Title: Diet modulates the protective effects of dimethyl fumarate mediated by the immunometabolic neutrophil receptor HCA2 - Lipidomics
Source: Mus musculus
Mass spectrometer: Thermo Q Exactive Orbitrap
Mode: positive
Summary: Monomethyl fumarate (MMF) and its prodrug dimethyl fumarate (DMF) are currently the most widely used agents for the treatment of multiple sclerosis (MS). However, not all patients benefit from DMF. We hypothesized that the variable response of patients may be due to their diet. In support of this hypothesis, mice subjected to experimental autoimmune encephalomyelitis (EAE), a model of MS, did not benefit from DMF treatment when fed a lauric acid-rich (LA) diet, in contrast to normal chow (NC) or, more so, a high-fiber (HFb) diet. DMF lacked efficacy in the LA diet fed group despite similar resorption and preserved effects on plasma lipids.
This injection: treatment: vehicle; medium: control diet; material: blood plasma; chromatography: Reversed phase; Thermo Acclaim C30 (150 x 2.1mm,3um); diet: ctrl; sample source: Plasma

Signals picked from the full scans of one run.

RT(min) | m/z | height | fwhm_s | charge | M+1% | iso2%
3.79 | 537.1475 | 4.0e5 | 8 | - | - | -
3.79 | 407.2540 | 3.5e5 | 8 | - | - | -
3.79 | 885.2280 | 3.0e5 | 10 | - | - | -
3.79 | 841.5380 | 2.7e5 | 17 | - | - | -
3.79 | 915.2474 | 2.2e5 | 8 | - | - | -
3.79 | 768.2356 | 1.6e5 | 8 | - | - | -
3.82 | 1139.5364 | 7.2e6 | 19 | 1 | 70 | 26
3.82 | 428.3716 | 3.4e6 | 12 | 1 | 27 | -
3.82 | 1161.5186 | 2.8e6 | 13 | 1 | 64 | 36
3.82 | 1053.7164 | 1.0e6 | 10 | - | - | -
3.82 | 1056.6980 | 6.3e5 | 7 | - | - | -
3.82 | 682.3262 | 5.6e5 | 9 | - | - | -
3.82 | 299.2565 | 3.7e5 | 13 | - | - | -
3.82 | 856.2131 | 2.8e5 | 8 | - | - | -
3.82 | 662.4369 | 2.4e5 | 10 | - | - | -
3.82 | 856.5451 | 2.0e5 | 15 | - | - | -
3.82 | 811.8517 | 1.5e5 | 11 | - | - | -
3.86 | 650.4366 | 4.1e6 | 13 | 1 | 34 | 10
3.86 | 1041.6810 | 1.4e6 | 26 | 1 | 57 | -
3.86 | 1082.7581 | 1.4e6 | 9 | - | - | -
3.86 | 672.4181 | 1.2e6 | 10 | 1 | 25 | -
3.86 | 534.3882 | 1.0e6 | 9 | - | - | -
3.86 | 913.3331 | 9.9e5 | 9 | 1 | 47 | -
3.86 | 503.2507 | 6.3e5 | 9 | - | - | -
3.86 | 984.1496 | 5.2e5 | 12 | - | - | -
3.86 | 983.1455 | 4.8e5 | 12 | - | - | -
3.86 | 826.8607 | 2.4e5 | 11 | - | - | -
3.86 | 760.5805 | 2.0e5 | 7 | - | - | -
3.86 | 782.5631 | 1.8e5 | 10 | - | - | -
3.90 | 600.4000 | 1.8e6 | 9 | - | - | -
3.90 | 891.3517 | 1.1e6 | 26 | 1 | 57 | -
3.94 | 1205.6864 | 2.0e6 | 22 | 1 | 39 | -
3.94 | 1127.6694 | 1.5e6 | 22 | 1 | 58 | -
3.94 | 1099.1927 | 1.5e6 | 15 | 1 | 62 | -
3.94 | 1154.6884 | 1.1e6 | 22 | - | - | -
3.94 | 992.0237 | 4.6e5 | 20 | - | - | -
3.94 | 342.3068 | 4.4e5 | 20 | - | - | -
3.96 | 808.0310 | 5.2e6 | 18 | 2 | 91 | -
3.96 | 1058.7210 | 4.1e6 | 15 | 2 | 107 | -
3.96 | 1103.7048 | 3.9e6 | 13 | 2 | 118 | -
3.96 | 1661.0666 | 2.4e6 | 13 | 1 | 129 | 70
3.96 | 1360.8722 | 2.1e6 | 13 | 2 | 96 | -
3.96 | 1019.7005 | 2.1e6 | 19 | 1 | 55 | -
3.96 | 1069.5934 | 1.4e6 | 15 | - | - | -
3.96 | 1045.7133 | 1.0e6 | 13 | - | - | -
3.96 | 524.4452 | 9.5e5 | 15 | - | - | -
3.96 | 1253.2075 | 9.1e5 | 18 | 2 | 97 | -
3.96 | 1112.7015 | 7.8e5 | 18 | 2 | 146 | -
3.96 | 267.4245 | 6.2e5 | 15 | - | - | -
3.96 | 524.6921 | 6.1e5 | 15 | - | - | -
3.96 | 608.3214 | 5.9e5 | 24 | - | - | -
4.02 | 1085.6852 | 6.8e6 | 13 | 1 | 54 | 37
4.02 | 1365.3878 | 5.4e6 | 13 | 2 | 126 | -
4.02 | 1628.0711 | 4.7e6 | 8 | - | - | -
4.02 | 1329.3865 | 2.0e6 | 8 | - | - | -
4.02 | 1374.3806 | 1.7e6 | 13 | - | - | -
4.02 | 261.9291 | 1.5e6 | 11 | - | - | -
4.02 | 1066.7041 | 1.4e6 | 8 | - | - | -
4.02 | 1138.2009 | 1.3e6 | 15 | - | - | -
4.02 | 447.2849 | 1.1e6 | 8 | - | - | -
4.02 | 1392.7318 | 8.2e5 | 18 | - | - | -
4.02 | 1043.6946 | 7.8e5 | 17 | - | - | -
4.07 | 1095.7280 | 5.7e6 | 12 | 1 | 63 | 25
4.07 | 1005.6837 | 4.0e6 | 12 | 1 | 57 | -
4.07 | 1027.6654 | 3.0e6 | 15 | 1 | 54 | -
4.07 | 341.3032 | 2.2e6 | 20 | - | - | -
4.07 | 282.2778 | 1.4e6 | 11 | - | - | -
4.07 | 1098.6902 | 1.4e6 | 13 | 1 | 102 | 67
4.07 | 540.3285 | 1.2e6 | 15 | - | - | -
4.07 | 842.0255 | 1.1e6 | 20 | 2 | 74 | -
4.07 | 524.6828 | 9.7e5 | 17 | - | - | -
4.07 | 869.3713 | 8.8e5 | 22 | - | - | -
4.07 | 1129.6736 | 7.3e5 | 20 | - | - | -
4.07 | 1436.6964 | 5.8e5 | 18 | - | - | -
4.07 | 583.4177 | 3.6e5 | 22 | - | - | -
4.11 | 572.3669 | 8.0e6 | 12 | 1 | 34 | -
4.11 | 614.3391 | 5.0e6 | 12 | 1 | 30 | -
4.11 | 513.2945 | 1.2e6 | 8 | - | - | -
4.16 | 504.3039 | 1.1e6 | 9 | - | - | -
4.16 | 518.3210 | 1.1e6 | 9 | 1 | 25 | -
4.16 | 526.2874 | 1.0e6 | 9 | - | - | -
4.16 | 465.2340 | 9.1e5 | 9 | - | - | -
4.16 | 682.3270 | 8.4e5 | 9 | 1 | 47 | -
4.16 | 561.4099 | 7.5e5 | 7 | - | - | -
4.16 | 604.3116 | 4.6e5 | 9 | - | - | -
4.16 | 750.3131 | 4.4e5 | 9 | - | - | -
4.16 | 461.2631 | 4.1e5 | 7 | - | - | -
4.16 | 914.3394 | 3.8e5 | 9 | - | - | -
4.16 | 459.2461 | 3.3e5 | 10 | - | - | -
4.16 | 712.4518 | 2.1e5 | 9 | - | - | -
4.19 | 576.4016 | 1.6e6 | 10 | - | - | -
4.19 | 338.3415 | 4.0e5 | 46 | 1 | 30 | -
4.19 | 386.3249 | 3.5e5 | 8 | - | - | -
4.23 | 408.3079 | 3.4e6 | 9 | 1 | 24 | 5
4.23 | 793.6270 | 2.5e6 | 7 | 1 | 50 | 12
4.23 | 771.6450 | 2.5e6 | 5 | 1 | 53 | 13
4.23 | 424.2818 | 1.4e6 | 8 | 1 | 29 | 7
4.23 | 406.2922 | 1.0e6 | 7 | 1 | 26 | -
4.23 | 266.1721 | 1.0e6 | 9 | 1 | 13 | -
4.23 | 250.1772 | 6.7e5 | 9 | 1 | 18 | -
4.23 | 363.3057 | 3.2e5 | 7 | - | - | -
4.26 | 628.1945 | 4.8e6 | 8 | 1 | 54 | 40
4.26 | 366.2189 | 1.7e6 | 8 | 1 | 24 | 32
4.26 | 371.1007 | 4.1e5 | 8 | 1 | 34 | 13
4.26 | 355.0692 | 3.0e5 | 8 | - | - | -
4.26 | 445.1195 | 2.2e5 | 7 | 1 | 34 | -
4.29 | 585.2704 | 1.8e6 | 8 | 1 | 35 | 8
4.29 | 607.2526 | 4.9e5 | 8 | 1 | 35 | -
4.29 | 299.1384 | 4.5e5 | 10 | - | - | -
4.29 | 629.2328 | 3.9e5 | 8 | - | - | -
4.29 | 651.2164 | 3.1e5 | 10 | 1 | 36 | -
4.29 | 388.2009 | 2.2e5 | 8 | - | - | -
4.29 | 1130.6173 | 2.1e5 | 7 | 1 | 84 | -
4.29 | 530.3572 | 1.7e5 | 12 | 1 | 43 | -
4.31 | 508.3766 | 1.3e6 | 10 | 1 | 29 | -
4.31 | 440.2922 | 4.4e5 | 10 | 1 | 30 | -
4.31 | 883.5314 | 1.8e5 | 6 | 1 | 63 | -
4.31 | 732.4814 | 1.7e5 | 12 | 1 | 51 | -
4.34 | 406.3291 | 2.5e5 | 43 | 1 | 28 | -
4.34 | 664.4544 | 2.4e5 | 18 | 1 | 33 | -
4.36 | 560.3681 | 5.8e6 | 9 | 1 | 31 | 5
4.36 | 532.3736 | 1.6e6 | 11 | 1 | 30 | -
4.36 | 501.2950 | 1.2e6 | 9 | 1 | 26 | -
4.36 | 520.3756 | 6.6e5 | 11 | 1 | 27 | -
4.36 | 473.3000 | 5.7e5 | 11 | 1 | 28 | -
4.36 | 576.3421 | 3.4e5 | 8 | 1 | 27 | -
4.39 | 489.3127 | 8.5e5 | 9 | 1 | 35 | -
4.39 | 511.2949 | 7.8e5 | 9 | - | - | -
4.39 | 466.3289 | 6.2e5 | 9 | 1 | 23 | -
4.39 | 564.4023 | 2.6e5 | 14 | 1 | 36 | -
4.39 | 602.4179 | 2.2e5 | 14 | 1 | 40 | -
4.39 | 469.3134 | 2.1e5 | 12 | 1 | 26 | -
4.39 | 538.3436 | 1.8e5 | 11 | 1 | 35 | -
4.39 | 810.6013 | 1.7e5 | 21 | - | - | -
4.42 | 793.6275 | 5.9e6 | 8 | 1 | 49 | 14
4.42 | 771.6456 | 3.3e6 | 8 | 1 | 45 | 13
4.42 | 710.1980 | 2.5e6 | 9 | 1 | 61 | 43
4.42 | 362.3024 | 1.3e6 | 11 | 1 | 24 | -
4.42 | 266.1723 | 9.5e5 | 11 | 1 | 17 | -
4.42 | 896.6144 | 6.7e5 | 8 | 1 | 55 | -
4.42 | 536.4077 | 6.7e5 | 11 | 1 | 34 | 15
4.42 | 431.3840 | 4.9e5 | 11 | 1 | 28 | -
4.42 | 250.1773 | 4.5e5 | 11 | - | - | -
4.42 | 334.3084 | 3.1e5 | 11 | 1 | 22 | -
4.42 | 874.6322 | 2.2e5 | 8 | - | - | -
4.42 | 809.6019 | 1.9e5 | 8 | - | - | -
4.42 | 445.3749 | 1.8e5 | 21 | - | - | -
4.46 | 1047.6868 | 6.1e5 | 9 | 1 | 71 | 25
4.46 | 508.4135 | 3.0e5 | 12 | 1 | 31 | -
4.46 | 715.1537 | 1.9e5 | 11 | 1 | 58 | 42
4.49 | 678.4716 | 1.5e6 | 12 | 1 | 40 | 9
4.49 | 584.4291 | 6.7e5 | 9 | 1 | 29 | -
4.49 | 468.3455 | 3.6e5 | 11 | 1 | 22 | -
4.49 | 792.2030 | 2.7e5 | 16 | 1 | 64 | -
4.49 | 700.4537 | 1.9e5 | 12 | 1 | 47 | -
4.54 | 393.2980 | 1.5e5 | 14 | 1 | 25 | -
4.57 | 562.4245 | 5.2e5 | 14 | 1 | 34 | -
4.57 | 503.3298 | 3.8e5 | 14 | 1 | 31 | -
4.57 | 456.4058 | 2.8e5 | 10 | 1 | 28 | -
4.57 | 547.2938 | 2.2e5 | 16 | 1 | 30 | -
4.57 | 328.3216 | 2.1e5 | 10 | 1 | 24 | -
4.57 | 672.4623 | 2.0e5 | 13 | 1 | 40 | -
4.66 | 955.5927 | 7.3e5 | 10 | 1 | 62 | 22
4.66 | 554.4200 | 5.2e5 | 10 | 1 | 30 | -
4.66 | 971.5662 | 2.5e5 | 11 | 1 | 61 | -
4.66 | 525.3122 | 2.3e5 | 13 | - | - | -
4.69 | 546.3540 | 5.1e6 | 13 | 1 | 29 | 5
4.69 | 615.4608 | 1.4e6 | 7 | 1 | 37 | 12
4.69 | 487.2801 | 1.1e6 | 13 | 1 | 26 | -
4.69 | 950.6383 | 8.5e5 | 9 | 1 | 66 | 21
4.69 | 637.4431 | 5.6e5 | 7 | 1 | 39 | 16
4.69 | 727.5030 | 4.8e5 | 7 | - | - | -
4.69 | 720.4589 | 4.6e5 | 7 | 1 | 45 | -
4.69 | 532.3746 | 3.5e5 | 9 | 1 | 26 | -
4.69 | 698.4774 | 2.7e5 | 9 | 1 | 39 | -
4.69 | 705.5216 | 2.7e5 | 10 | 1 | 34 | -
4.69 | 694.4436 | 2.3e5 | 7 | 1 | 33 | -
4.69 | 584.4060 | 2.2e5 | 7 | 1 | 32 | -
4.69 | 455.3354 | 2.2e5 | 9 | - | - | -
4.69 | 562.3281 | 2.2e5 | 11 | 1 | 31 | -
4.69 | 566.3225 | 1.7e5 | 13 | - | - | -
4.69 | 808.5841 | 1.6e5 | 15 | 1 | 49 | -
4.69 | 589.4446 | 1.5e5 | 11 | 1 | 39 | -
4.69 | 916.3834 | 1.5e5 | 8 | - | - | -
4.73 | 1029.6775 | 2.2e6 | 11 | 1 | 59 | 19
4.73 | 1051.6588 | 5.1e5 | 11 | 1 | 53 | 20
4.73 | 542.3225 | 4.4e5 | 13 | 1 | 29 | -
4.73 | 459.2487 | 3.1e5 | 13 | 1 | 22 | -
4.73 | 782.5696 | 2.9e5 | 15 | 1 | 44 | -
4.73 | 339.1544 | 2.4e5 | 13 | - | - | -
4.73 | 894.4010 | 1.5e5 | 8 | - | - | -
4.73 | 1073.6396 | 1.5e5 | 11 | 1 | 66 | -
4.76 | 790.5603 | 1.4e6 | 15 | 1 | 44 | 14
4.76 | 518.3225 | 1.1e6 | 13 | 1 | 27 | -
4.76 | 633.4708 | 3.2e5 | 11 | 1 | 42 | -
4.76 | 457.9612 | 2.1e5 | 24 | - | - | -
4.76 | 810.6006 | 1.6e5 | 15 | 1 | 58 | -
4.76 | 708.4823 | 1.5e5 | 7 | - | - | -
4.79 | 600.4000 | 3.8e6 | 9 | 1 | 37 | 7
4.79 | 515.3112 | 2.6e6 | 9 | 1 | 29 | -
4.79 | 812.5427 | 8.5e5 | 15 | 1 | 43 | -
4.79 | 838.5600 | 7.0e5 | 15 | 1 | 50 | -
4.79 | 332.2921 | 5.6e5 | 7 | - | - | -
4.79 | 541.3270 | 3.7e5 | 9 | - | - | -
4.79 | 626.4159 | 3.6e5 | 7 | 1 | 40 | -
4.79 | 453.3189 | 3.2e5 | 13 | 1 | 30 | -
4.79 | 816.5746 | 2.3e5 | 24 | 1 | 53 | -
4.79 | 780.5527 | 1.8e5 | 13 | 1 | 42 | -
4.82 | 578.4180 | 4.8e6 | 10 | 1 | 31 | 7
4.82 | 310.3102 | 1.2e6 | 9 | 1 | 20 | -
4.82 | 590.3583 | 8.2e5 | 9 | 1 | 31 | -
4.82 | 702.2142 | 7.9e5 | 9 | 1 | 59 | 43
4.82 | 788.5446 | 7.7e5 | 16 | 1 | 48 | -
4.82 | 642.3720 | 5.8e5 | 9 | 1 | 36 | -
4.82 | 619.6138 | 5.6e5 | 7 | 1 | 46 | -
4.82 | 534.3921 | 4.9e5 | 9 | 1 | 30 | -
4.82 | 810.5264 | 3.9e5 | 10 | 1 | 47 | -
4.82 | 814.5605 | 3.8e5 | 23 | - | - | -
4.82 | 860.5418 | 3.6e5 | 13 | 1 | 40 | 27
4.82 | 836.5424 | 3.1e5 | 10 | 1 | 55 | -
4.82 | 641.4632 | 1.9e5 | 9 | - | - | -
4.82 | 710.3602 | 1.6e5 | 9 | 1 | 35 | -
4.82 | 542.4206 | 1.6e5 | 7 | - | - | -
4.82 | 524.4071 | 1.6e5 | 10 | - | - | -
4.82 | 619.4811 | 1.5e5 | 9 | - | - | -
4.85 | 413.2663 | 4.0e5 | 11 | - | - | -
4.85 | 379.2818 | 2.9e5 | 8 | 1 | 24 | -
4.85 | 703.5410 | 1.7e5 | 7 | - | - | -
4.88 | 882.6304 | 1.7e5 | 8 | 1 | 47 | -
4.90 | 825.6134 | 1.5e5 | 11 | - | - | -
4.95 | 393.2976 | 2.6e6 | 9 | 1 | 24 | 3
4.95 | 412.3211 | 2.0e5 | 9 | - | - | -
4.95 | 371.3156 | 1.8e5 | 9 | - | - | -
4.95 | 409.2716 | 1.6e5 | 7 | - | - | -
4.97 | 336.3260 | 7.4e5 | 8 | 1 | 26 | -
4.97 | 358.3079 | 3.5e5 | 8 | - | - | -
4.97 | 401.3414 | 3.3e5 | 9 | 1 | 33 | -
4.97 | 319.2995 | 3.0e5 | 8 | 1 | 24 | -
4.97 | 626.4167 | 1.9e5 | 11 | - | - | -
5.01 | 1006.6635 | 1.5e6 | 8 | 1 | 64 | 24
5.01 | 604.4343 | 1.3e6 | 10 | 1 | 36 | 8
5.01 | 1011.6180 | 1.3e6 | 8 | 1 | 68 | 22
5.01 | 1027.5925 | 5.0e5 | 12 | 1 | 62 | 27
5.01 | 368.4251 | 3.2e5 | 10 | 1 | 25 | -
5.01 | 1031.6931 | 3.1e5 | 11 | 1 | 60 | 21
5.03 | 999.5784 | 1.4e6 | 7 | 1 | 59 | 24
5.03 | 473.3182 | 1.2e6 | 8 | 1 | 31 | -
5.03 | 511.2832 | 9.7e5 | 10 | 1 | 29 | -
5.03 | 552.3103 | 8.8e5 | 10 | 1 | 33 | -
5.03 | 579.2710 | 7.6e5 | 10 | 1 | 33 | -
5.03 | 647.2588 | 6.9e5 | 12 | 1 | 33 | -
5.03 | 784.2165 | 5.8e5 | 8 | 1 | 70 | 58
5.03 | 369.3516 | 5.7e5 | 9 | 1 | 33 | -
5.03 | 1067.5657 | 5.3e5 | 7 | 1 | 59 | 26
5.03 | 495.3002 | 4.9e5 | 8 | 1 | 34 | -
5.03 | 878.2687 | 3.0e5 | 10 | 1 | 41 | 16
5.03 | 715.2464 | 3.0e5 | 10 | 1 | 34 | -
5.03 | 1487.8712 | 3.0e5 | 7 | 1 | 90 | 52
5.03 | 1135.5536 | 2.8e5 | 7 | 1 | 63 | -
5.03 | 511.3767 | 2.0e5 | 15 | 1 | 38 | -
5.03 | 783.2344 | 1.9e5 | 12 | - | - | -
5.03 | 815.5649 | 1.8e5 | 23 | - | - | -
5.03 | 1057.5369 | 1.7e5 | 7 | - | - | -
5.03 | 443.1027 | 1.6e5 | 30 | 1 | 35 | -
5.03 | 851.6292 | 1.6e5 | 10 | 1 | 62 | -
5.03 | 994.6230 | 1.6e5 | 7 | - | - | -
5.03 | 856.2877 | 1.6e5 | 10 | 1 | 59 | -
5.03 | 661.2744 | 1.5e5 | 10 | 1 | 36 | -
5.03 | 1203.5430 | 1.5e5 | 7 | 1 | 67 | -
5.05 | 866.2210 | 5.5e5 | 7 | 1 | 60 | 55
5.09 | 489.3143 | 2.0e5 | 9 | - | - | -
5.09 | 484.3797 | 1.5e5 | 9 | - | - | -
5.20 | 846.6100 | 1.6e5 | 8 | 1 | 50 | -
5.22 | 934.6420 | 6.4e6 | 8 | 1 | 65 | 21
5.22 | 939.5965 | 5.6e6 | 9 | 1 | 62 | 21
5.22 | 955.5703 | 5.6e6 | 9 | 1 | 63 | 26
5.22 | 426.3365 | 1.9e5 | 9 | 1 | 36 | -
5.26 | 536.4078 | 4.3e5 | 13 | 1 | 25 | -
5.26 | 976.6668 | 2.2e5 | 9 | 1 | 57 | -
5.26 | 642.2107 | 2.1e5 | 7 | 1 | 46 | 35
5.28 | 592.4342 | 3.9e5 | 12 | 1 | 35 | -
5.28 | 980.6374 | 1.7e5 | 50 | 1 | 61 | -
5.30 | 991.1396 | 1.5e5 | 31 | - | - | -
5.36 | 564.4396 | 1.2e6 | 12 | 1 | 34 | 6
5.36 | 566.4189 | 8.6e5 | 12 | 1 | 32 | 7
5.36 | 586.4216 | 1.7e5 | 12 | 1 | 35 | -
5.36 | 588.4011 | 1.5e5 | 12 | 1 | 31 | -
5.38 | 538.4242 | 4.0e6 | 12 | 1 | 32 | 6
5.38 | 560.4062 | 6.1e5 | 12 | 1 | 32 | -
5.38 | 1003.1538 | 2.0e5 | 33 | - | - | -
5.38 | 494.3614 | 1.8e5 | 9 | 1 | 29 | -
5.38 | 980.1330 | 1.7e5 | 38 | - | - | -
5.38 | 991.6435 | 1.5e5 | 54 | - | - | -
5.41 | 424.3215 | 2.2e5 | 7 | 1 | 36 | -
5.46 | 1002.9020 | 1.5e5 | 38 | - | - | -
5.48 | 700.4933 | 1.9e5 | 9 | 1 | 38 | -
5.48 | 969.6306 | 1.7e5 | 56 | - | - | -
5.51 | 496.3771 | 2.9e5 | 9 | 1 | 24 | -
5.51 | 790.5613 | 2.2e5 | 13 | 1 | 49 | -
5.51 | 510.4529 | 2.1e5 | 11 | 1 | 42 | -
5.51 | 991.8956 | 2.0e5 | 47 | 2 | 71 | -
5.51 | 980.8891 | 1.9e5 | 44 | - | - | -
5.51 | 540.3412 | 1.8e5 | 9 | 1 | 26 | -
5.51 | 1013.9090 | 1.5e5 | 33 | 2 | 78 | -
5.53 | 590.4556 | 5.2e5 | 13 | 1 | 41 | 13
5.53 | 776.2342 | 1.9e5 | 9 | 1 | 72 | 58
5.53 | 992.1470 | 1.8e5 | 39 | - | - | -
5.53 | 552.1979 | 1.5e5 | 7 | 1 | 44 | -
5.55 | 981.1404 | 2.0e5 | 40 | - | - | -
5.55 | 484.4368 | 1.7e5 | 12 | 1 | 31 | -
5.55 | 947.1128 | 1.5e5 | 44 | - | - | -
5.58 | 970.1339 | 2.1e5 | 36 | - | - | -
5.60 | 816.5758 | 3.7e5 | 30 | 1 | 43 | -
5.60 | 840.5766 | 1.8e5 | 25 | 1 | 54 | -
5.62 | 818.5915 | 3.0e5 | 27 | 1 | 54 | 14
5.62 | 947.6168 | 1.6e5 | 47 | 2 | 125 | -
5.62 | 936.6115 | 1.6e5 | 33 | - | - | -
5.62 | 959.3786 | 1.5e5 | 36 | - | - | -
5.65 | 602.4163 | 3.2e5 | 12 | - | - | -
5.65 | 969.8827 | 2.2e5 | 41 | 2 | 64 | -
5.65 | 947.8692 | 2.1e5 | 38 | - | - | -
5.65 | 936.8631 | 1.9e5 | 44 | 2 | 77 | -
5.65 | 958.6239 | 1.9e5 | 47 | 2 | 111 | -
5.65 | 914.8502 | 1.5e5 | 36 | - | - | -
5.67 | 774.5657 | 8.9e5 | 24 | 1 | 46 | -
5.67 | 651.3851 | 1.6e5 | 8 | - | - | -
5.70 | 853.6443 | 1.4e6 | 10 | 1 | 54 | 15
5.70 | 796.5491 | 4.2e5 | 15 | 1 | 50 | -
5.70 | 582.4502 | 2.9e5 | 12 | 1 | 37 | -
5.70 | 804.5547 | 1.9e5 | 18 | 1 | 49 | -
5.70 | 915.1014 | 1.5e5 | 30 | - | - | -
5.72 | 441.2976 | 5.7e5 | 31 | 1 | 30 | -
5.72 | 875.6243 | 3.2e5 | 10 | 1 | 52 | -
5.72 | 842.5912 | 1.6e5 | 33 | 1 | 65 | -
5.72 | 838.5607 | 1.5e5 | 24 | - | - | -
5.76 | 755.5607 | 2.6e6 | 10 | 1 | 48 | 15
5.76 | 782.4976 | 2.4e6 | 12 | 1 | 49 | 15
5.76 | 760.5160 | 2.0e6 | 12 | 1 | 46 | 14
5.76 | 480.2778 | 1.1e6 | 10 | 1 | 29 | -
5.76 | 738.5341 | 7.1e5 | 10 | 1 | 46 | -
5.76 | 498.2884 | 6.6e5 | 10 | 1 | 32 | -
5.76 | 462.2672 | 3.4e5 | 12 | 1 | 28 | -
5.76 | 780.5538 | 2.7e5 | 14 | - | - | -
5.76 | 986.4607 | 2.6e5 | 9 | 1 | 52 | -
5.76 | 988.6526 | 2.5e5 | 9 | 1 | 57 | -
5.76 | 958.8755 | 2.4e5 | 40 | - | - | -
5.76 | 820.5492 | 2.3e5 | 30 | - | - | -
5.76 | 867.4760 | 1.9e5 | 9 | - | - | -
5.76 | 801.5836 | 1.6e5 | 17 | - | - | -
5.76 | 1054.4478 | 1.5e5 | 12 | - | - | -
5.76 | 1542.0072 | 1.5e5 | 6 | 1 | 97 | -
5.78 | 850.4853 | 8.1e5 | 12 | 1 | 52 | 17
5.78 | 918.4729 | 6.2e5 | 12 | 1 | 49 | -
5.78 | 776.5795 | 3.6e5 | 12 | 1 | 47 | -
5.78 | 840.4567 | 2.3e5 | 11 | 1 | 38 | 42
5.78 | 908.4445 | 1.9e5 | 9 | - | - | -
5.78 | 940.2385 | 1.8e5 | 12 | 1 | 71 | 64
5.78 | 1149.4826 | 1.6e5 | 8 | 1 | 74 | -
5.78 | 926.1087 | 1.6e5 | 39 | 2 | 67 | -
5.81 | 389.9734 | 3.1e5 | 107 | - | - | -
5.81 | 937.1147 | 2.5e5 | 36 | - | - | -
5.81 | 1075.8678 | 2.5e5 | 7 | - | - | -
5.81 | 517.3438 | 2.4e5 | 7 | - | - | -
5.81 | 419.3152 | 1.9e5 | 12 | - | - | -
5.81 | 903.0853 | 1.9e5 | 12 | 1 | 70 | -
5.81 | 1128.7352 | 1.8e5 | 9 | - | - | -
5.81 | 888.5823 | 1.7e5 | 14 | - | - | -
5.85 | 697.6579 | 3.9e6 | 9 | 1 | 53 | 14
5.85 | 606.4492 | 2.9e6 | 13 | 1 | 37 | 9
5.85 | 321.3148 | 2.9e6 | 9 | 1 | 25 | -
5.85 | 303.3042 | 6.8e5 | 7 | 1 | 20 | -
5.85 | 628.4310 | 5.9e5 | 12 | 1 | 37 | -
5.85 | 772.5494 | 5.1e5 | 25 | 1 | 49 | -
5.85 | 1034.9926 | 3.2e5 | 7 | 1 | 83 | -
5.85 | 282.2788 | 2.6e5 | 7 | - | - | -
5.85 | 888.3318 | 2.5e5 | 13 | - | - | -
5.85 | 493.3493 | 2.4e5 | 7 | - | - | -
5.85 | 488.3944 | 2.3e5 | 6 | 1 | 41 | -
5.85 | 457.9610 | 2.0e5 | 49 | - | - | -
5.85 | 296.2945 | 2.0e5 | 7 | - | - | -
5.85 | 376.2971 | 1.9e5 | 9 | - | - | -
5.85 | 475.2968 | 1.7e5 | 9 | - | - | -
5.85 | 695.5104 | 1.7e5 | 12 | - | - | -
5.85 | 925.0997 | 1.5e5 | 46 | 2 | 107 | -
5.85 | 268.2632 | 1.5e5 | 7 | - | - | -
5.85 | 845.6730 | 1.5e5 | 14 | - | - | -
5.88 | 673.5283 | 6.5e5 | 12 | 1 | 47 | -
5.88 | 649.6607 | 5.1e5 | 9 | 1 | 40 | -
5.88 | 312.3256 | 2.9e5 | 9 | - | - | -
5.88 | 855.5647 | 1.5e5 | 26 | - | - | -
5.88 | 913.8404 | 1.5e5 | 12 | 2 | 86 | -
5.93 | 990.6678 | 5.3e5 | 7 | 1 | 63 | -
5.93 | 1022.2421 | 1.9e5 | 9 | 1 | 72 | 55
5.93 | 597.4127 | 1.8e5 | 9 | 1 | 34 | -
5.96 | 580.4340 | 7.4e6 | 12 | 1 | 33 | 7
5.96 | 602.4158 | 1.2e6 | 12 | 1 | 31 | 6
5.96 | 995.6221 | 1.9e5 | 9 | 1 | 66 | 26
5.98 | 822.2946 | 1.7e5 | 31 | - | - | -
6.05 | 632.4666 | 3.3e5 | 12 | 1 | 38 | 8
6.05 | 844.5516 | 2.2e5 | 49 | 1 | 40 | -
